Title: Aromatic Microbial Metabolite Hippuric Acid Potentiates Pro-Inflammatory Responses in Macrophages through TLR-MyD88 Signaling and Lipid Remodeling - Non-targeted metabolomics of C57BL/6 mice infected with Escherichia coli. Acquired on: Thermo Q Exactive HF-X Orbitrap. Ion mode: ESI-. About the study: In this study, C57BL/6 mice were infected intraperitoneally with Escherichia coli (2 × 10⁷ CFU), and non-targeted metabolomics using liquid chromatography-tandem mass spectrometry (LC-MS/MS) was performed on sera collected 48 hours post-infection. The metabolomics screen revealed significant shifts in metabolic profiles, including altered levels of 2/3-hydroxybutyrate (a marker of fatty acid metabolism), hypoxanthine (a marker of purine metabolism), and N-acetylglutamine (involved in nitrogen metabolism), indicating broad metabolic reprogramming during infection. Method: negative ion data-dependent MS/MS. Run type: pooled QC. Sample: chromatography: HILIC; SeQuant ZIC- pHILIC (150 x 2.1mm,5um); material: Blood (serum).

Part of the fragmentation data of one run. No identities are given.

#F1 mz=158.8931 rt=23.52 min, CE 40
```
> 57.0340   34
> 92.9958   35
> 97.0657   43
> 113.0971   45
> 115.0765   44
> 141.8908   68
> 158.8932   1000
```

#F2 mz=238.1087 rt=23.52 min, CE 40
```
> 116.9287   609
> 159.8941   444
> 160.8935   275
> 194.9067   464
> 215.1262   235
> 220.8601   249
> 238.1071   1000
```

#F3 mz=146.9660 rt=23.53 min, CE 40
```
> 61.9883   1000
> 63.2007   99
> 69.6810   88
> 73.2444   96
```

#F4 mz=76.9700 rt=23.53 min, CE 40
```
> 59.9672   19
> 61.9637   7
> 76.9701   1000
```

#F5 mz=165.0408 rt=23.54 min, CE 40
```
> 74.9907   82
> 91.0219   45
> 121.0294   377
> 136.0530   42
> 147.8927   103
> 149.0095   1000
> 150.0320   60
> 165.0411   151
```

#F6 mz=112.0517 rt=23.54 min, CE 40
```
> 53.1286   210
> 63.3640   210
> 66.0133   200
> 90.8386   203
> 112.0515   1000
```

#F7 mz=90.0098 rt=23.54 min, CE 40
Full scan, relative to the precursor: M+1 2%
```
> 55.0117   12
> 66.3788   12
> 90.0098   1000
```

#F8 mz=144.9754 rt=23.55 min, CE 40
```
> 50.6032   867
> 51.1594   1000
> 59.0697   872
> 60.0570   832
> 60.3323   871
> 61.1763   895
> 116.9782   875
```

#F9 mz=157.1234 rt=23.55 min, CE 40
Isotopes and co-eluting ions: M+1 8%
```
> 59.1049   779
> 65.6041   667
> 98.9286   927
> 117.9688   1000
```

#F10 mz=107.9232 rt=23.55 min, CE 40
```
> 50.7604   153
> 57.2304   202
> 58.7125   177
> 68.8320   156
> 79.8137   153
> 83.3392   167
> 90.9236   180
> 95.5589   182
> 99.9256   1000
```

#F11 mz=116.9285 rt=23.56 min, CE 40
```
> 100.9259   1000
```

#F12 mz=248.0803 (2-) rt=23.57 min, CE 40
```
> 60.1080   40
> 61.9881   125
> 79.9574   60
> 87.7440   54
> 92.1495   46
> 173.5806   42
> 176.9946   105
> 182.7193   42
> 184.0019   1000
> 184.5039   189
> 191.0092   86
> 237.5398   48
> 248.0805   900
> 304.2551   71
```

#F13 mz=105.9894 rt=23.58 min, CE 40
```
> 59.9964   1000
> 64.0452   194
> 64.4606   180
> 78.9589   560
```

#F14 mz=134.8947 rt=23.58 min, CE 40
```
> 90.9238   59
> 93.0346   42
> 134.8947   1000
```

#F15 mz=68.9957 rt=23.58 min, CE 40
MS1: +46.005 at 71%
```
> 56.4638   55
> 57.6503   65
> 68.9958   1000
```

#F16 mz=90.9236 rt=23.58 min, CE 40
```
> 59.9671   71
> 74.9908   1000
> 90.9237   136
```

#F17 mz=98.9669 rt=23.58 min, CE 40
```
> 54.9970   947
> 56.0879   1000
> 79.9501   816
> 94.9755   868
```

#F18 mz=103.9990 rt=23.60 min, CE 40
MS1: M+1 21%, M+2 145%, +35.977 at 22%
```
> 63.0038   951
> 75.6266   1000
> 76.7749   984
> 77.9518   944
> 78.0061   945
```

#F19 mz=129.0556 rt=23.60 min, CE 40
```
> 74.5706   922
> 79.3070   1000
> 113.7915   925
> 126.1877   971
```

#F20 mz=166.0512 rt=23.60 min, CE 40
```
> 79.9574   566
> 80.9652   39
> 166.0544   1000
```

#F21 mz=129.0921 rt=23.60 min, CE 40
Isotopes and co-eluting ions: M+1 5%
```
> 57.6128   194
> 60.5168   167
> 65.6118   213
> 73.9647   199
> 116.0792   177
> 129.0922   1000
```

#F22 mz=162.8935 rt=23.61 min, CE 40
```
> 56.9956   69
> 61.9881   28
> 89.0429   14
> 116.9208   178
> 118.9924   18
> 119.0502   17
> 122.9678   37
> 133.0659   88
> 135.0452   16
> 140.9791   20
> 145.8908   66
> 147.0812   28
> 162.8936   1000
```

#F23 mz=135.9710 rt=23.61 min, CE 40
```
> 89.1078   175
> 107.0222   164
> 109.9418   331
> 135.9708   1000
```

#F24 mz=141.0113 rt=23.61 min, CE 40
```
> 52.0461   306
> 55.1628   305
> 56.4564   291
> 58.1754   317
> 58.8469   333
> 141.0111   1000
```

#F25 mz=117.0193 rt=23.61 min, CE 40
```
> 99.9258   1000
```

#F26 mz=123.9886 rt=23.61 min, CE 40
```
> 53.8880   894
> 63.1623   847
> 64.4183   892
> 71.4734   944
> 74.9747   829
> 114.8191   1000
```

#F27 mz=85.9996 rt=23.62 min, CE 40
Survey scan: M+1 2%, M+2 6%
```
> 53.5193   47
> 60.7122   49
> 61.7828   43
> 85.9996   1000
```

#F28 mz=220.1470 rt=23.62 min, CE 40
```
> 148.0530   62
> 205.1027   18
> 205.1236   287
> 220.1470   1000
```

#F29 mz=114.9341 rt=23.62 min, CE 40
```
> 73.0632   23
> 97.9314   302
> 114.9341   1000
```

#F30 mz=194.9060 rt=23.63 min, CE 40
```
> 107.0140   73
> 117.9285   57
> 125.0248   73
> 135.0088   315
> 153.0198   113
> 177.8955   766
> 178.9031   101
> 181.0018   1000
```

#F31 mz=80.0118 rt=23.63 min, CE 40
```
> 51.5095   380
> 54.7386   397
> 61.9882   1000
> 65.8644   391
> 75.7347   399
```

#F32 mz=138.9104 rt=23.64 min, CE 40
```
> 109.0250   219
> 115.9207   1000
> 135.9106   127
> 138.9106   587
```

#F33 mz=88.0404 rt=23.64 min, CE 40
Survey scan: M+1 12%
```
> 58.5243   486
> 88.0405   1000
```

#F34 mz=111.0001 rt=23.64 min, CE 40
```
> 65.9985   477
> 76.0122   167
> 110.9999   1000
```

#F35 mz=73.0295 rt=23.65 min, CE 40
```
> 73.0295   1000
```

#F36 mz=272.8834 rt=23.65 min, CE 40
```
> 61.9883   102
> 116.9286   1000
> 254.8733   51
> 272.8835   349
```

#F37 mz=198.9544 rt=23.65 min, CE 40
```
> 61.9881   170
> 93.0346   513
> 106.9183   412
> 180.9443   228
> 198.9547   1000
```

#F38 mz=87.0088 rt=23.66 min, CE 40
```
> 52.9321   1000
> 71.5086   995
```

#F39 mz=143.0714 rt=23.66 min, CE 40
```
> 56.5377   860
> 62.2944   819
> 76.2261   1000
> 103.7574   951
> 104.9222   937
```

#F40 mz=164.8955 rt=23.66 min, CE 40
```
> 74.9908   63
> 121.0296   315
> 147.8927   68
> 149.0095   842
> 164.8956   1000
```

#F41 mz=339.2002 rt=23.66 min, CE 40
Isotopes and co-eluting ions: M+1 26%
```
> 61.9883   93
> 99.0884   71
> 183.0120   457
> 201.8299   67
> 339.2011   1000
```

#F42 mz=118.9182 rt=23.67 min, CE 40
```
> 66.0970   7
> 69.0102   8
> 86.9284   14
> 101.9242   48
> 102.9233   113
> 118.9183   1000
```

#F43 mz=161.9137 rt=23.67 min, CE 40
```
> 115.9207   1000
> 161.9138   182
```

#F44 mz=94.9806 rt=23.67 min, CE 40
```
> 77.9696   1000
```

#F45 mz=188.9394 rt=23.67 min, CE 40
```
> 56.9956   737
> 71.0840   87
> 126.9058   107
> 188.9395   1000
```

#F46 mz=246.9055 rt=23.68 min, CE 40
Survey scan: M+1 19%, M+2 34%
```
> 86.9970   53
> 100.8661   39
> 185.0469   48
> 246.9057   1000
```

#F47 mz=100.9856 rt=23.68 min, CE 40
```
> 53.4826   609
> 55.5941   639
> 56.9955   1000
> 62.3410   667
> 70.3081   701
> 87.1685   682
```

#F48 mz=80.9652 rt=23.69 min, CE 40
```
> 78.9591   83
> 80.9652   1000
```

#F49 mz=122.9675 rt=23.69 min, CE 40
```
> 56.4063   280
> 57.7132   346
> 65.1489   279
> 78.9588   1000
> 94.0424   275
> 115.1828   436
```

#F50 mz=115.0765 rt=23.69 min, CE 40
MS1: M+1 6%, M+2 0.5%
```
> 54.4635   54
> 58.4974   54
> 61.4007   62
> 64.5819   56
> 99.9259   1000
> 101.3081   60
```

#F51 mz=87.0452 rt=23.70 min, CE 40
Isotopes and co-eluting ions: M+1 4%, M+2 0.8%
```
> 87.0451   1000
```
